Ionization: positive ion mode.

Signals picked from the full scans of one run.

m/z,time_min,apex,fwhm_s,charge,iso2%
1194.622,14.25,2.6e1,6,-,-
767.331,14.25,2.0e1,4,-,-
417.229,14.26,4.3e1,4,-,-
947.446,14.26,2.9e1,7,-,-
1019.371,14.26,2.8e1,5,1,-
145.960,14.26,2.5e1,4,-,-
1250.555,14.26,2.0e1,3,-,-
694.423,14.26,1.8e1,5,-,-
336.254,14.26,1.7e1,3,-,-
313.262,14.27,5.2e1,4,-,-
649.369,14.27,4.2e1,8,-,-
893.386,14.27,5.6e1,6,-,-
264.237,14.27,4.0e1,5,-,-
140.993,14.27,2.9e1,3,-,-
273.166,14.27,1.4e1,5,-,-
565.367,14.28,6.8e1,4,-,-
893.403,14.28,5.2e1,6,-,-
895.372,14.28,3.4e1,5,-,-
181.122,14.28,3.4e1,3,-,-
365.224,14.28,3.2e1,4,-,-
631.349,14.28,2.9e1,8,-,-
313.899,14.28,1.7e1,6,-,-
333.195,14.28,1.5e1,3,-,-
597.352,14.29,6.0e1,7,-,-
640.374,14.29,2.5e1,4,-,-
601.763,14.29,2.2e1,4,-,-
1018.369,14.29,1.8e1,3,-,-
383.240,14.30,7.6e1,5,-,-
184.985,14.30,6.7e1,9,-,-
574.356,14.30,4.6e1,7,-,-
655.356,14.30,3.4e1,4,1,-
468.251,14.30,2.3e1,7,-,-
579.353,14.30,1.7e1,4,-,-
651.381,14.30,1.5e1,9,-,-
538.162,14.31,4.0e1,7,-,-
167.107,14.31,3.7e1,5,-,-
302.971,14.31,3.1e1,3,-,-
233.149,14.31,2.3e1,4,-,-
347.220,14.31,1.6e1,6,-,-
973.351,14.31,1.4e1,5,-,-
317.198,14.32,5.1e1,5,-,-
598.348,14.32,4.9e1,5,-,-
1024.377,14.32,2.9e1,3,-,-
654.369,14.32,2.6e1,3,-,-
635.375,14.32,4.6e1,6,-,-
223.986,14.32,3.4e1,29,-,-
580.177,14.32,2.3e1,10,-,-
968.457,14.32,1.4e1,4,-,-
484.254,14.33,2.8e1,4,-,-
480.428,14.34,1.8e1,6,-,-
578.156,14.35,4.9e1,17,-,-
433.217,14.35,3.3e1,6,-,-
115.969,14.35,2.1e1,10,-,-
184.982,14.36,6.8e1,6,-,-
507.224,14.36,5.5e1,3,-,-
291.601,14.36,3.8e1,6,-,-
539.649,14.36,2.0e1,6,-,-
778.478,14.36,1.7e1,5,-,-
537.661,14.36,1.5e1,12,-,-
144.984,14.36,1.4e1,4,-,-
101.077,14.37,2.8e1,7,-,-
592.530,14.37,1.6e1,4,-,-
100.019,14.37,1.4e1,4,-,-
780.763,14.38,1.6e1,5,-,-
241.878,14.38,1.4e1,5,-,-
608.582,14.38,1.3e1,3,-,-
141.982,14.38,4.9e1,7,-,-
969.462,14.38,1.4e1,4,-,-
538.153,14.39,3.8e1,7,-,-
272.084,14.39,2.4e1,8,-,-
580.544,14.40,1.9e1,6,-,-
503.190,14.41,3.9e1,7,-,-
827.431,14.41,2.9e1,9,1,-
304.956,14.41,2.0e1,7,-,-
245.874,14.41,1.3e1,6,-,-
537.152,14.42,7.3e1,12,-,-
600.373,14.42,3.1e1,12,-,-
291.099,14.42,2.2e1,5,-,-
828.408,14.42,1.5e1,4,-,-
511.195,14.43,7.6e1,18,2,-
1024.365,14.43,4.1e1,6,-,-
639.083,14.43,4.1e1,10,-,-
968.479,14.43,3.6e1,4,-,-
687.065,14.43,1.9e1,8,-,-
467.461,14.43,1.5e1,5,-,-
443.321,14.43,1.3e1,3,-,-
599.376,14.44,2.9e1,2,-,-
580.171,14.44,2.9e1,17,-,-
781.771,14.44,1.6e1,8,-,-
493.187,14.45,2.0e1,11,2,-
711.144,14.45,1.6e1,5,-,-
100.015,14.45,1.6e1,6,-,-
947.447,14.46,6.2e1,7,1,-
578.158,14.46,5.4e1,5,-,-
1019.369,14.46,4.7e1,10,1,-
468.250,14.46,2.5e1,5,-,-
1505.593,14.46,1.8e1,8,-,-
538.641,14.46,1.7e1,6,-,-
337.254,14.46,1.6e1,5,-,-
843.428,14.46,1.6e1,6,-,-
290.600,14.47,7.7e1,22,-,-
502.196,14.47,6.2e1,12,-,-
512.200,14.47,5.2e1,17,1,-
269.092,14.47,4.2e1,6,-,-
502.690,14.47,3.6e1,11,-,-
182.964,14.47,3.4e1,4,-,-
367.176,14.47,3.4e1,5,-,-
313.901,14.47,2.0e1,4,-,-
687.082,14.47,1.8e1,4,-,-
540.502,14.47,1.6e1,4,-,-
1078.294,14.47,1.4e1,6,-,-
731.374,14.48,4.6e1,4,-,-
101.075,14.48,2.5e1,12,-,-
504.180,14.48,1.5e1,7,-,-
538.158,14.49,4.7e1,3,-,-
949.474,14.49,2.6e1,11,-,-
1121.265,14.49,1.8e1,9,-,-
302.967,14.49,6.0e1,12,-,-
989.447,14.49,5.5e1,15,-,-
968.464,14.49,4.0e1,8,-,-
271.589,14.49,2.7e1,6,-,-
289.602,14.49,1.6e1,4,-,-
1504.599,14.49,1.6e1,4,-,-
579.166,14.50,2.4e1,8,-,-
245.871,14.50,1.6e1,8,-,-
759.440,14.51,3.2e1,5,-,-
113.969,14.51,1.7e1,7,-,-
947.442,14.52,4.9e1,6,-,-
512.698,14.52,2.7e1,3,-,-
1503.604,14.52,1.6e1,5,-,-
1026.389,14.52,1.5e1,8,-,-
705.395,14.53,4.6e1,5,-,-
466.392,14.53,1.8e1,6,-,-
737.364,14.53,1.7e1,8,-,-
705.408,14.54,4.4e1,5,-,-
504.196,14.54,1.7e1,3,-,-
786.474,14.54,1.5e1,4,-,-
580.546,14.54,1.4e1,4,-,-
574.492,14.54,1.4e1,3,-,-
270.592,14.54,5.1e1,6,-,-
723.413,14.54,3.6e1,7,-,-
100.019,14.54,1.8e1,8,-,-
601.371,14.54,1.8e1,6,-,-
765.406,14.55,4.4e1,8,-,-
561.371,14.55,3.0e1,8,-,-
269.083,14.56,3.6e1,3,-,-
1024.398,14.56,2.3e1,4,-,-
640.294,14.56,2.2e1,3,-,-
313.895,14.56,1.5e1,5,-,-
314.268,14.57,6.3e1,4,-,-
641.086,14.57,2.4e1,6,-,-
640.087,14.57,2.2e1,9,-,-
513.193,14.57,2.0e1,9,2,-
685.073,14.58,2.7e1,3,-,-
524.485,14.58,1.3e1,5,-,-
527.203,14.59,2.6e1,5,-,-
115.968,14.59,2.5e1,12,-,-
578.153,14.60,4.2e1,7,-,-
758.445,14.60,3.8e1,3,-,-
112.519,14.60,2.6e1,6,-,-
165.989,14.60,2.4e1,5,-,-
608.567,14.60,1.5e1,5,-,-
566.533,14.60,1.5e1,7,-,-
1020.372,14.60,1.3e1,3,-,-
969.465,14.60,2.0e1,5,-,-
494.444,14.60,1.8e1,4,-,-
604.537,14.60,1.5e1,3,-,-
468.245,14.61,2.5e1,12,-,-
1022.394,14.61,2.4e1,6,-,-
417.214,14.61,2.3e1,5,-,-
534.452,14.61,1.6e1,5,-,-
542.157,14.62,5.0e1,6,-,-
186.974,14.62,3.4e1,4,-,-
606.562,14.62,2.3e1,5,-,-
271.590,14.62,1.9e1,5,-,-
141.958,14.63,2.2e1,3,-,-
494.434,14.63,2.0e1,3,-,-
987.427,14.64,3.7e1,5,-,-
767.381,14.64,2.0e1,4,-,-
548.489,14.64,1.7e1,5,-,-
314.263,14.65,7.4e1,16,-,-
968.477,14.65,2.1e1,3,-,-
290.594,14.65,3.2e1,4,-,-
780.187,14.65,2.5e1,3,-,-
576.508,14.65,1.8e1,5,-,-
682.080,14.65,1.8e1,7,-,-
584.383,14.65,1.7e1,7,-,-
113.968,14.65,1.6e1,5,-,-
540.167,14.66,5.7e1,3,-,-
738.337,14.66,4.9e1,3,-,-
655.297,14.66,4.3e1,4,-,-
601.382,14.66,3.7e1,6,-,-
538.169,14.66,2.6e1,8,-,-
747.349,14.66,1.5e1,5,-,-
617.374,14.67,6.3e1,6,-,-
682.322,14.67,6.2e1,3,-,-
599.371,14.67,4.9e1,4,-,-
182.965,14.67,4.2e1,7,-,-
269.169,14.67,2.3e1,5,-,-
685.079,14.67,1.6e1,4,-,-
383.167,14.68,6.2e1,6,2,-
497.284,14.68,5.7e1,5,-,-
143.965,14.68,5.7e1,13,-,-
600.378,14.68,4.5e1,6,-,-
547.370,14.68,4.1e1,6,-,-
508.250,14.68,2.6e1,3,-,-
705.348,14.68,2.6e1,2,-,-
754.456,14.68,2.1e1,4,-,-
536.484,14.68,1.9e1,7,-,-
454.420,14.68,1.8e1,10,-,-
618.561,14.68,1.6e1,4,-,-
495.431,14.68,1.4e1,4,-,-
625.277,14.69,4.3e1,7,-,-
352.172,14.69,2.0e1,5,-,-
492.416,14.69,1.6e1,4,-,-
544.166,14.69,1.6e1,7,-,-
618.381,14.70,3.4e1,4,-,-
158.961,14.71,1.5e1,6,-,-
470.444,14.71,1.4e1,3,-,-
687.073,14.71,2.0e1,13,-,-
634.587,14.71,1.8e1,11,-,-
715.132,14.71,1.5e1,8,-,-
435.237,14.71,1.4e1,3,-,-
615.375,14.72,2.5e1,3,-,-
811.315,14.72,2.3e1,5,-,-
507.425,14.72,1.4e1,5,-,-
967.484,14.73,3.5e1,7,-,-
290.598,14.73,2.5e1,4,-,-
508.452,14.73,2.5e1,8,-,-
564.509,14.73,2.0e1,9,-,-
486.266,14.73,1.9e1,9,-,-
537.162,14.74,3.2e1,5,-,-
532.442,14.74,2.0e1,3,-,-
417.217,14.74,1.3e1,5,-,-
673.379,14.75,6.0e1,11,-,-
302.967,14.75,5.9e1,12,-,-
483.248,14.75,3.3e1,5,-,-
582.550,14.75,1.9e1,6,-,-
728.422,14.75,1.9e1,7,-,-
512.194,14.75,1.8e1,5,-,-
646.581,14.75,1.3e1,3,-,-
143.962,14.76,5.7e1,39,-,-
494.442,14.76,2.5e1,5,-,-
590.524,14.76,2.4e1,5,-,-
546.469,14.76,2.2e1,10,-,-
524.489,14.76,2.0e1,8,-,-
692.405,14.76,2.0e1,8,-,-
508.243,14.76,4.5e1,3,-,-
540.171,14.76,3.3e1,3,-,-
100.017,14.76,1.8e1,8,-,-
969.489,14.76,1.7e1,11,-,-
674.385,14.77,3.4e1,10,-,-
520.457,14.77,2.0e1,3,-,-
524.473,14.77,1.8e1,8,-,-
485.258,14.78,5.5e1,9,-,-
271.084,14.78,3.3e1,5,-,-
468.249,14.78,1.9e1,3,-,-
692.388,14.78,1.5e1,3,-,-
452.386,14.78,1.4e1,6,-,-
186.978,14.79,3.8e1,12,-,-
633.370,14.79,2.1e1,7,-,-
449.238,14.80,5.4e1,12,-,-
510.465,14.80,2.9e1,5,-,-
101.076,14.80,2.7e1,13,-,-
506.447,14.80,2.7e1,11,-,-
991.485,14.80,1.7e1,7,-,-
689.070,14.80,1.3e1,4,-,-
143.965,14.81,7.0e1,6,-,-
691.393,14.81,3.6e1,11,-,-
536.490,14.81,2.3e1,5,-,-
142.988,14.81,2.3e1,4,-,-
532.457,14.82,2.1e1,6,-,-
624.593,14.82,1.4e1,7,-,-
490.418,14.82,1.3e1,6,-,-
540.158,14.82,3.2e1,6,-,-
145.958,14.82,2.6e1,19,-,-
113.020,14.83,3.5e1,27,-,-
534.460,14.83,2.7e1,8,-,-
578.515,14.83,2.2e1,10,-,-
927.193,14.83,1.6e1,6,-,-
539.498,14.83,1.4e1,5,-,-
314.269,14.84,6.8e1,8,-,-
352.164,14.84,5.8e1,4,-,-
448.235,14.84,3.6e1,5,-,-
580.166,14.84,2.3e1,5,-,-
492.426,14.84,2.0e1,9,-,-
682.111,14.85,1.3e1,5,-,-
467.245,14.86,6.9e1,14,-,-
284.907,14.86,3.2e1,3,-,-
552.516,14.86,2.1e1,4,-,-
485.263,14.87,4.7e1,8,-,-
165.987,14.87,2.4e1,5,-,-
600.370,14.87,7.3e1,6,1,-
223.981,14.87,3.1e1,5,-,-
578.529,14.87,2.2e1,2,-,-
630.552,14.87,1.4e1,3,-,-
313.894,14.88,2.0e1,6,-,-
616.367,14.89,3.9e1,10,-,-
239.231,14.89,1.6e1,5,-,-
544.159,14.89,1.5e1,8,-,-
634.383,14.90,1.7e1,4,-,-
572.491,14.90,1.4e1,6,-,-
1025.417,14.90,1.3e1,4,-,-
140.997,14.91,7.2e1,8,-,-
617.381,14.91,4.2e1,9,-,-
241.878,14.91,3.3e1,6,-,-
522.453,14.91,2.9e1,5,-,-
506.435,14.91,2.6e1,4,-,-
144.988,14.91,2.2e1,5,-,-
564.504,14.91,2.2e1,4,-,-
480.424,14.91,2.1e1,9,-,-
647.400,14.91,2.0e1,5,-,-
468.245,14.91,1.6e1,6,-,-
644.570,14.91,1.5e1,5,-,-
144.983,14.92,3.0e1,5,-,-
245.877,14.92,2.9e1,2,-,-
540.169,14.92,2.4e1,5,-,-
417.226,14.92,1.6e1,3,-,-
142.990,14.93,3.9e1,4,-,-
524.483,14.93,3.2e1,6,-,-
574.487,14.93,2.2e1,5,-,-
650.626,14.93,1.6e1,4,-,-
550.491,14.93,3.0e1,4,-,-
466.413,14.93,1.6e1,5,-,-
1025.417,14.93,1.3e1,4,-,-
563.491,14.93,1.3e1,7,-,-
508.246,14.94,5.1e1,5,-,-
542.176,14.94,3.3e1,6,-,-
534.456,14.94,2.4e1,5,-,-
591.529,14.94,1.5e1,4,-,-
186.980,14.95,6.1e1,9,-,-
465.234,14.95,6.0e1,9,-,-
608.567,14.95,3.0e1,5,-,-
632.573,14.95,2.7e1,6,-,-
639.105,14.95,2.3e1,9,-,-
429.241,14.96,5.1e1,4,-,-
538.165,14.96,2.5e1,6,-,-
731.360,14.96,1.3e1,5,-,-
485.253,14.97,4.5e1,4,-,-
550.502,14.97,3.4e1,6,-,-
113.967,14.97,3.1e1,10,-,-
482.444,14.97,3.0e1,4,-,-
484.464,14.97,1.8e1,5,-,-
539.511,14.97,1.8e1,4,-,-
519.435,14.97,1.7e1,2,-,-
437.068,14.98,2.4e1,4,-,-
300.963,14.98,2.0e1,5,-,-
545.158,14.98,1.9e1,4,-,-
590.539,14.98,1.9e1,5,-,-
635.595,14.98,1.3e1,6,-,-
245.218,14.98,2.9e1,5,-,-
529.216,14.98,2.7e1,4,-,-
790.463,14.98,2.2e1,2,-,-
588.519,14.98,1.8e1,9,-,-
271.076,14.98,1.7e1,6,-,-
341.145,14.99,4.5e1,4,-,-
281.233,14.99,4.3e1,5,-,-
617.371,14.99,4.0e1,7,-,-
615.374,14.99,3.9e1,6,-,-
245.222,14.99,3.3e1,3,-,-
377.299,14.99,3.2e1,7,-,-
508.458,14.99,3.1e1,3,-,-
715.142,14.99,2.4e1,4,-,-
558.455,14.99,2.2e1,5,-,-
304.956,14.99,2.1e1,6,-,-
644.554,14.99,1.9e1,5,-,-
354.320,15.00,7.1e1,6,-,-
510.473,15.00,3.4e1,8,-,-
824.486,15.00,2.6e1,5,-,-
435.075,15.00,2.1e1,4,-,-
380.153,15.00,1.6e1,3,-,-
492.426,15.00,1.5e1,3,-,-
735.405,15.01,6.3e1,9,-,-
302.970,15.01,4.4e1,5,-,-
449.247,15.01,3.7e1,5,-,-
598.414,15.01,3.6e1,6,-,-
606.552,15.01,3.3e1,6,-,-
578.519,15.01,3.2e1,8,-,-
599.375,15.01,3.2e1,4,-,-
639.344,15.01,2.9e1,3,-,-
616.380,15.01,2.5e1,5,-,-
991.494,15.01,1.8e1,6,-,-
927.172,15.01,1.6e1,7,-,-
101.969,15.01,1.3e1,5,-,-
539.168,15.02,5.5e1,4,-,-
245.873,15.02,3.6e1,4,-,-
144.987,15.02,3.4e1,6,-,-
101.016,15.02,3.2e1,9,-,-
453.756,15.02,3.1e1,2,-,-
622.582,15.02,2.3e1,7,-,-
624.604,15.02,2.0e1,3,-,-
115.970,15.03,6.3e1,43,-,-
336.311,15.03,5.5e1,7,-,-
566.526,15.03,3.9e1,6,-,-
520.452,15.03,3.5e1,3,-,-
596.565,15.03,2.8e1,4,-,-
511.462,15.03,1.9e1,2,-,-
575.498,15.03,1.6e1,4,-,-
144.982,15.04,3.7e1,7,-,-
620.567,15.04,2.6e1,7,-,-
